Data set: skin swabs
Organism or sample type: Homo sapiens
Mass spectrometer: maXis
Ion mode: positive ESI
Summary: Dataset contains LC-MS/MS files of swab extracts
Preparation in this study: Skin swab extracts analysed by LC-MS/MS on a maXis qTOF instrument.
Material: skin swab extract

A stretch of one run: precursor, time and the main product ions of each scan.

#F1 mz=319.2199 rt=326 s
# Intense [above 33% of base peak]
319.224	301.218
# Moderate [8-33%]
245.222	255.210	273.225	317.214	289.221	199.144	165.127	151.111	291.234	274.223	191.150	150.099

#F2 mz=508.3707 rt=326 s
# Intense [above 33% of base peak]
226.217
# Moderate [8-33%]
227.221	464.357	490.373	226.189
# Faint [below 8%]
383.072	147.103	209.125	435.324	241.171	119.083	221.139	227.192	270.252

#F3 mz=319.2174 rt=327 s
# Intense [above 33% of base peak]
273.224	255.213	303.227	193.122	165.129
# Moderate [8-33%]
173.130	245.221	301.223	133.101	129.066	123.114	159.117	199.151	276.175

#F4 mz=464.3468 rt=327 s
# Intense [above 33% of base peak]
226.218	227.224
# Moderate [8-33%]
135.081	422.072	407.338	157.130	234.930	277.219	417.312	445.280	461.279	323.254	179.105	447.267

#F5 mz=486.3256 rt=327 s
# Intense [above 33% of base peak]
383.287	129.090	323.242	331.131	109.008	483.298	189.162	484.047	152.034	254.251	189.128	281.200	118.083	275.161

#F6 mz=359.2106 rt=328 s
# Intense [above 33% of base peak]
341.207	301.220
# Moderate [8-33%]
357.226	145.104	342.223	315.119	255.203	313.198	175.147	198.066	195.172	102.064	161.098	173.132

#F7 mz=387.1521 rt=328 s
# Intense [above 33% of base peak]
341.128
# Moderate [8-33%]
364.144	136.923	253.205	324.124	323.137	213.980	249.169	208.966	191.082	200.165	325.113	192.878	322.215

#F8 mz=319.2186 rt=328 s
# Intense [above 33% of base peak]
273.223	255.207
# Moderate [8-33%]
199.147	301.218	317.211	303.233	176.138	121.100	274.226	147.121	163.102	94.072	95.089	187.147

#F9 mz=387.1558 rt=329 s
# Intense [above 33% of base peak]
341.132	305.110	364.142
# Moderate [8-33%]
93.072	323.120	369.304	385.275	279.226	243.170	136.921	324.116	365.147	342.130	141.086

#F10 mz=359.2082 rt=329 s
# Intense [above 33% of base peak]
357.207	341.218
# Moderate [8-33%]
299.206	321.228	256.210	245.260	177.158	301.148	298.226	139.111	243.202	301.225	317.137	149.061

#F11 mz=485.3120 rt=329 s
# Intense [above 33% of base peak]
457.332	411.329	393.316	187.150
# Moderate [8-33%]
145.104	440.325	412.334	177.161	167.106	458.338	439.321	247.169	235.176	189.167

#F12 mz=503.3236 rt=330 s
# Intense [above 33% of base peak]
457.329	411.326
# Moderate [8-33%]
458.335	187.149	439.317	189.162	393.314	412.326	247.169	237.182
# Faint [below 8%]
440.318	163.150	203.179	459.334

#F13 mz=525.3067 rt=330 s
# Intense [above 33% of base peak]
393.320	302.086	411.337	228.117	230.157	467.301	457.353	437.231	411.297	161.134	323.235	395.152	351.310	111.116

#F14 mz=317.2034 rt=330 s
# Intense [above 33% of base peak]
209.134	273.223	297.185	315.189	283.232	137.132	300.059	253.192	109.103	159.122	161.097	171.114	185.135	271.201

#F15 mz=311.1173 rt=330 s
# Intense [above 33% of base peak]
142.941	292.235	163.150	143.011	149.023	295.233
# Moderate [8-33%]
265.257	294.078	105.066	201.127	293.213	267.183	298.096	291.220

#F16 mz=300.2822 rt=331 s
# Intense [above 33% of base peak]
282.280
# Moderate [8-33%]
173.130	231.143	296.073	283.289	283.191	179.098	147.120	255.210	226.058	218.885	105.075	104.068	255.171

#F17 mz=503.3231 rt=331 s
# Intense [above 33% of base peak]
457.333	411.320
# Moderate [8-33%]
201.165	458.331	243.130	393.313	223.166	485.323	115.087	394.323	110.060	235.168	147.119	101.043

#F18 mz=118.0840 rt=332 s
# Intense [above 33% of base peak]
118.087
# Moderate [8-33%]
117.071
# Faint [below 8%]
118.131	118.041

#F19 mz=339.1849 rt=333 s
# Intense [above 33% of base peak]
321.185
# Moderate [8-33%]
273.224	301.216	330.678	322.176	160.061	304.242	337.168	245.225	211.126
# Faint [below 8%]
321.117	337.243	259.158	248.823

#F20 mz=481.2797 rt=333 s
# Intense [above 33% of base peak]
479.324	133.088	145.108	238.148	226.147	426.200	436.231	363.208	379.101	465.340	249.173	297.191	386.124	167.039

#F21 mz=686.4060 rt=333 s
# Intense [above 33% of base peak]
228.122
# Moderate [8-33%]
229.127	339.185	294.709	395.790	193.050	481.283	244.143	240.100	684.318	87.042	371.188	159.084	207.053

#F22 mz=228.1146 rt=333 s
# Intense [above 33% of base peak]
228.118
# Moderate [8-33%]
160.071	125.097	157.987	151.040	186.951	101.941	114.969	121.099	184.000
# Faint [below 8%]
211.132

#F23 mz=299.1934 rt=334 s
# Intense [above 33% of base peak]
253.196
# Moderate [8-33%]
211.148	254.197	159.117
# Faint [below 8%]
155.087	281.190	197.132	173.130	239.142	183.117	133.101	171.115	212.150

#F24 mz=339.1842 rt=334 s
# Intense [above 33% of base peak]
321.181
# Moderate [8-33%]
322.186	337.072
# Faint [below 8%]
337.240	321.230	316.026	299.167	298.065	318.671	322.275	314.144	321.263

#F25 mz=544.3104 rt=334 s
# Intense [above 33% of base peak]
228.123
# Moderate [8-33%]
229.123	226.106
# Faint [below 8%]
340.212	330.962	496.591	103.074	509.995	131.106	133.086	438.233	530.510	230.105	281.191

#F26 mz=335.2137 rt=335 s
# Intense [above 33% of base peak]
271.208	317.210	201.164	253.194	228.190	289.217	333.213	319.222	165.127	244.213	301.222	299.199	231.142	135.114

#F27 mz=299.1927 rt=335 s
# Intense [above 33% of base peak]
253.194
# Moderate [8-33%]
254.197	211.152	281.194	255.217	155.090	197.134
# Faint [below 8%]
95.085	167.091	151.150	239.138	217.126	199.155	117.073

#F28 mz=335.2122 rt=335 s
# Intense [above 33% of base peak]
259.168	201.165	271.207	243.212	289.211	253.199	249.146	202.168	317.214	213.168	159.120
# Moderate [8-33%]
214.170	299.204	169.101

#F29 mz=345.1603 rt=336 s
# Intense [above 33% of base peak]
327.163	299.168	253.159	189.091	281.155
# Moderate [8-33%]
283.181	221.134	136.913	211.145	89.057	299.212	211.110	255.171	149.134

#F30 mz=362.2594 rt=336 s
# Intense [above 33% of base peak]
321.241	247.185	345.181	105.034	327.158	194.101	345.269	323.111	339.088
# Moderate [8-33%]
257.229	239.148	161.134	105.069	360.256

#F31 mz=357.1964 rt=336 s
# Intense [above 33% of base peak]
355.273	341.212	175.132	299.196	343.204
# Moderate [8-33%]
355.226	157.092	281.059	125.132	273.197	331.024	339.233	256.219	295.226

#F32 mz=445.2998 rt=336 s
# Intense [above 33% of base peak]
443.315	291.178	443.263	404.188	345.289	426.396	203.152	443.150	282.261	325.263	316.206	283.977	241.924	329.244

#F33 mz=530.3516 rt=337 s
# Intense [above 33% of base peak]
317.103	528.357	89.063	457.522	384.256	528.395	247.174	191.136	303.194	148.109	311.123	385.106	214.161	119.926

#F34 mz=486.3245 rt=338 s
# Intense [above 33% of base peak]
467.357	103.075	367.244	318.705	127.067	163.156	421.359	471.336	393.414	261.154	460.763	185.132	387.151	397.232

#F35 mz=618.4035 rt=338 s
# Intense [above 33% of base peak]
297.180	591.817	364.173	177.112	193.051	498.509	584.002	169.053	206.967	226.111	223.150	270.185	596.300	311.130

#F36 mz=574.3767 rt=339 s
# Intense [above 33% of base peak]
572.376	397.761	89.050	369.263	283.113	151.100	159.118	108.053	437.078	177.112	99.041	528.208	528.327	539.350

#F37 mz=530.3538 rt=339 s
# Intense [above 33% of base peak]
97.099	528.390	221.139	453.337	327.215	228.111	512.389	212.242	487.343	492.243	327.190	341.224	528.239	428.345

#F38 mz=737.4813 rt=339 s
# Intense [above 33% of base peak]
735.485	716.417	552.354	307.115	495.119	599.013	191.048	447.018	641.129	564.903	675.470	367.258	735.530	515.067

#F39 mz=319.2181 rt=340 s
# Intense [above 33% of base peak]
273.223	301.217
# Moderate [8-33%]
303.236	109.110	255.211	165.129	175.153	256.210	254.210	160.117	206.122	199.154	171.116	191.143

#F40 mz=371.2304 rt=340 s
# Intense [above 33% of base peak]
317.694	283.264	227.148	189.040	119.085	313.185	311.061	245.066	326.209	277.096	320.928	351.154	344.182
# Moderate [8-33%]
355.197

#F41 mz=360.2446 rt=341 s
# Intense [above 33% of base peak]
315.195	256.228	318.302	163.081
# Moderate [8-33%]
273.233	208.127	213.165	329.115	341.115	319.155	227.149	91.053	319.221	173.131

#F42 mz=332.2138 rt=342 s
# Intense [above 33% of base peak]
315.195	187.111
# Moderate [8-33%]
316.199	269.192
# Faint [below 8%]
199.113	171.084	188.119	273.159

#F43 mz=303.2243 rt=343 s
# Intense [above 33% of base peak]
257.226	123.115	179.105	201.166	193.128	133.101
# Moderate [8-33%]
147.117	149.130	95.082	247.167	133.127	109.101	258.227	205.118

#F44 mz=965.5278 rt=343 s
# Intense [above 33% of base peak]
337.177
# Moderate [8-33%]
338.181	339.187	651.357	922.008	652.380
# Faint [below 8%]
355.153	653.375	378.195	653.331	614.799	648.323	334.197	424.105

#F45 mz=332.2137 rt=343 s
# Intense [above 33% of base peak]
315.196	187.115
# Moderate [8-33%]
316.197	253.212	213.126	221.093	171.087
# Faint [below 8%]
273.140	317.205	91.059	157.100	287.209	294.244	231.130

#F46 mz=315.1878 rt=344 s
# Intense [above 33% of base peak]
187.111
# Moderate [8-33%]
199.112	188.117	269.188	147.080	253.197	299.200
# Faint [below 8%]
227.142	243.206	271.207	171.087	209.127	213.125	233.117

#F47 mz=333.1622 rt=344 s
# Intense [above 33% of base peak]
253.213
# Moderate [8-33%]
254.216	315.189	271.203
# Faint [below 8%]
315.270	87.051	331.176	294.238	317.207	187.108	244.141	207.110	201.163	157.098

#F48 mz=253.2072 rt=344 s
# Intense [above 33% of base peak]
253.210
# Moderate [8-33%]
235.203	207.137	91.056	219.218	149.135	101.065	191.177	179.142	151.150
# Faint [below 8%]
186.157

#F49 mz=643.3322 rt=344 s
# Intense [above 33% of base peak]
253.213
# Moderate [8-33%]
333.170	254.216
# Faint [below 8%]
374.196	294.244	483.444	255.218

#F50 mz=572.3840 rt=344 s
# Intense [above 33% of base peak]
554.386	526.394	527.398	555.390
# Moderate [8-33%]
319.230	133.087	177.092	205.180	281.224	189.167	177.117	275.175	565.016	198.144

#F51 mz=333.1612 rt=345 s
# Intense [above 33% of base peak]
253.215
# Moderate [8-33%]
254.220	271.214
# Faint [below 8%]
294.237	289.214	163.155	205.156	247.136	186.204	133.101	251.179	160.117	299.176	315.269

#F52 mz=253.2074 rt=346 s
# Intense [above 33% of base peak]
217.199	165.069	236.206	127.079	139.126
# Moderate [8-33%]
234.129

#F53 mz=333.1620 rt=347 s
# Intense [above 33% of base peak]
253.214
# Moderate [8-33%]
317.210	254.214	299.205	315.190	294.252
# Faint [below 8%]
199.114	287.219	289.214	225.165	287.094	109.102	204.073	176.118

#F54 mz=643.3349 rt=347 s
# Intense [above 33% of base peak]
253.214
# Moderate [8-33%]
333.170	254.219	294.239
# Faint [below 8%]
317.209

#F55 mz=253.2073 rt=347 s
# Intense [above 33% of base peak]
235.203	236.209	121.100	218.193	225.161	183.142
# Moderate [8-33%]
241.079	193.178	219.212	163.139	151.145	183.112	147.114	165.126

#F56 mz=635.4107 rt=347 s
# Intense [above 33% of base peak]
317.210	319.227
# Moderate [8-33%]
318.211	271.204	253.200	299.200	320.225	273.219	300.210
# Faint [below 8%]
437.228	231.211	274.223	328.207	302.225

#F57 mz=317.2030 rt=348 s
# Intense [above 33% of base peak]
271.205	253.193	299.201
# Moderate [8-33%]
273.219	272.211	149.096	301.215	300.206	255.208	254.198	197.135	243.212	133.101	147.115

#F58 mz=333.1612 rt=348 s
# Intense [above 33% of base peak]
253.214
# Moderate [8-33%]
317.213	289.215	315.196	255.233	241.195
# Faint [below 8%]
271.203	173.142	254.226	219.211	287.193	149.057	205.123	294.240

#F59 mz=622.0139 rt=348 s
# Intense [above 33% of base peak]
169.196	311.185	317.200	355.151	619.403	331.954	183.117	170.199	317.132	85.118	117.055	231.224	103.039	579.372

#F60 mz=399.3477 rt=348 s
# Intense [above 33% of base peak]
296.293
# Moderate [8-33%]
297.295
# Faint [below 8%]
357.200	274.226	383.295	397.267	367.266

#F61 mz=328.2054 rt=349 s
# Intense [above 33% of base peak]
231.229	169.195	248.258
# Moderate [8-33%]
129.067	155.086	286.219	309.142	241.120	95.085	232.235	248.303	245.002	243.244	312.252

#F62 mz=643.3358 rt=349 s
# Intense [above 33% of base peak]
253.214
# Moderate [8-33%]
254.218	294.239	333.165
# Faint [below 8%]
217.143	253.170

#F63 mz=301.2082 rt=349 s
# Intense [above 33% of base peak]
255.213
# Moderate [8-33%]
187.112	193.119	205.120	109.100	283.204	284.207	299.200	199.144	257.189	203.105	94.073	95.081	217.125

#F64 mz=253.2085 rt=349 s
# Intense [above 33% of base peak]
217.196	235.199
# Moderate [8-33%]
193.195	189.163	111.082	162.185	141.143	105.065	179.143	97.098	135.131	175.143	133.108	137.094

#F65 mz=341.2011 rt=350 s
# Intense [above 33% of base peak]
339.189	323.209	214.134	91.086	151.074
# Moderate [8-33%]
301.224	339.252	324.201	339.228	282.325	339.293	285.280	285.222

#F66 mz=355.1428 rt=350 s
# Intense [above 33% of base peak]
331.306	313.937	295.181	331.192	99.060	255.182	264.235	192.110	301.226	245.218
# Moderate [8-33%]
121.100	177.093	281.149	255.209

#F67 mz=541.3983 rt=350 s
# Intense [above 33% of base peak]
335.222	169.191	105.081	526.403	219.961	319.227	100.121	221.080	373.315	103.038	501.131	311.195	228.122	525.395

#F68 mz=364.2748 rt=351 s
# Intense [above 33% of base peak]
319.229
# Moderate [8-33%]
320.231	301.211	273.194	273.227	151.111	121.101	303.223	223.141
# Faint [below 8%]
364.273	321.240	328.256	255.211	88.042

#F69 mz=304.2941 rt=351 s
# Intense [above 33% of base peak]
109.099	257.228	155.092	193.121	175.149
# Moderate [8-33%]
147.115	107.091	201.160	145.095	261.187	247.176	195.130	188.938	206.127

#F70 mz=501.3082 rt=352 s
# Intense [above 33% of base peak]
409.311	187.150	413.302	498.407	419.289
# Moderate [8-33%]
410.317	484.313	175.149	437.303	395.291	313.221	282.230	177.163	411.318

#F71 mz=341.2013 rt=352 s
# Intense [above 33% of base peak]
323.196
# Moderate [8-33%]
339.210	116.971	307.103	95.089	278.177	325.241	203.959	300.149	321.257	316.121
# Faint [below 8%]
215.165	324.199	339.176

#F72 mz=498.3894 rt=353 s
# Intense [above 33% of base peak]
409.309	187.150	437.304	481.377	413.304	455.315	419.295	228.124	411.333
# Moderate [8-33%]
483.316	365.288	161.134	495.301	395.292

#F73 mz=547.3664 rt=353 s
# Intense [above 33% of base peak]
228.122
# Moderate [8-33%]
341.210	540.337	219.167
# Faint [below 8%]
177.112	147.078	185.014	491.421	103.073	188.150	202.144	214.143	228.204	396.169

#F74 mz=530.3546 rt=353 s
# Intense [above 33% of base peak]
528.344	189.165	469.289	150.935	527.835	371.234	459.285	251.158	139.048	369.235	519.260	117.081	407.291	427.293

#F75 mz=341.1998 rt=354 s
# Intense [above 33% of base peak]
323.201
# Moderate [8-33%]
339.186	109.099	201.141	173.132	305.250	283.099	98.986	202.143	280.220	298.301	290.111	324.210	299.149

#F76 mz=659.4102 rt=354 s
# Intense [above 33% of base peak]
341.207	342.213
# Moderate [8-33%]
270.248	339.194	575.353	540.302	324.205	323.201	131.070	272.151	233.085	604.425	656.347	415.240

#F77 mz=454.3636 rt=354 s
# Intense [above 33% of base peak]
437.342	203.178	261.180	221.187	409.336	247.166
# Moderate [8-33%]
410.351	438.364	233.189	189.163	153.088	202.170	135.116	199.143

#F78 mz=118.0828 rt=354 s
# Intense [above 33% of base peak]
118.087
# Faint [below 8%]
117.326

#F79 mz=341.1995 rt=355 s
# Intense [above 33% of base peak]
339.194	323.197	324.200	235.203	276.946	323.161
# Moderate [8-33%]
197.131	317.148	325.218	98.988	237.113	232.123	293.199	303.152

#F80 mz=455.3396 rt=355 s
# Intense [above 33% of base peak]
437.348	189.162	409.343	410.346	203.181	89.058	247.169	219.173	215.165	187.153	221.187	163.148	175.150	391.337

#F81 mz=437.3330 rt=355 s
# Intense [above 33% of base peak]
430.280	391.332	291.197	124.077	206.155	242.171	407.205	421.346	173.103	227.177	393.322	230.220	393.192	407.278

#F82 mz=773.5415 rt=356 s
# Intense [above 33% of base peak]
771.482	175.131	291.216
# Moderate [8-33%]
364.200	117.094	771.417	407.291	357.224	161.091	499.382	233.172	492.152	323.196	523.395

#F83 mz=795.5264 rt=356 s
# Intense [above 33% of base peak]
319.229
# Moderate [8-33%]
320.229	321.229	133.086	79.056	793.505	441.370	341.206	474.236	397.251	221.077	755.898	792.565	596.421

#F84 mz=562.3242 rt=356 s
# Intense [above 33% of base peak]
101.058	560.005	559.364	217.164	145.121	175.121	165.125	85.064	272.208	293.698	165.111	279.186	383.239	210.126

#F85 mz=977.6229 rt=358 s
# Intense [above 33% of base peak]
341.208
# Moderate [8-33%]
659.424	660.430	342.213
# Faint [below 8%]
343.209	382.237	319.231

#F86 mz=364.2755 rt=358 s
# Intense [above 33% of base peak]
319.227	320.235
# Moderate [8-33%]
321.233	191.147	87.043	163.088	195.097	149.095	265.254	320.303	95.085	273.211	195.019
# Faint [below 8%]
231.217

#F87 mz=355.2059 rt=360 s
# Intense [above 33% of base peak]
107.070
# Moderate [8-33%]
187.027	275.258
# Faint [below 8%]
89.060	108.074	276.261	85.102

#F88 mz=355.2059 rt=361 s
# Intense [above 33% of base peak]
107.070
# Moderate [8-33%]
187.028	275.258
# Faint [below 8%]
89.060	113.131	85.100	108.074	127.148	276.263

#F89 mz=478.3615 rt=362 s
# Intense [above 33% of base peak]
240.232
# Moderate [8-33%]
241.235	434.348
# Faint [below 8%]
450.379

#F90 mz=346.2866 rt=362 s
# Intense [above 33% of base peak]
240.232
# Moderate [8-33%]
241.244	212.238
# Faint [below 8%]
318.298	97.099	195.113	250.136	167.113	240.196	287.192	260.245	302.267	343.218	344.271

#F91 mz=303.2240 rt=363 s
# Intense [above 33% of base peak]
257.225	301.216	201.165	255.210	193.123	240.232	254.250	285.223	255.258	93.068	283.205
# Moderate [8-33%]
149.130	194.126	159.122
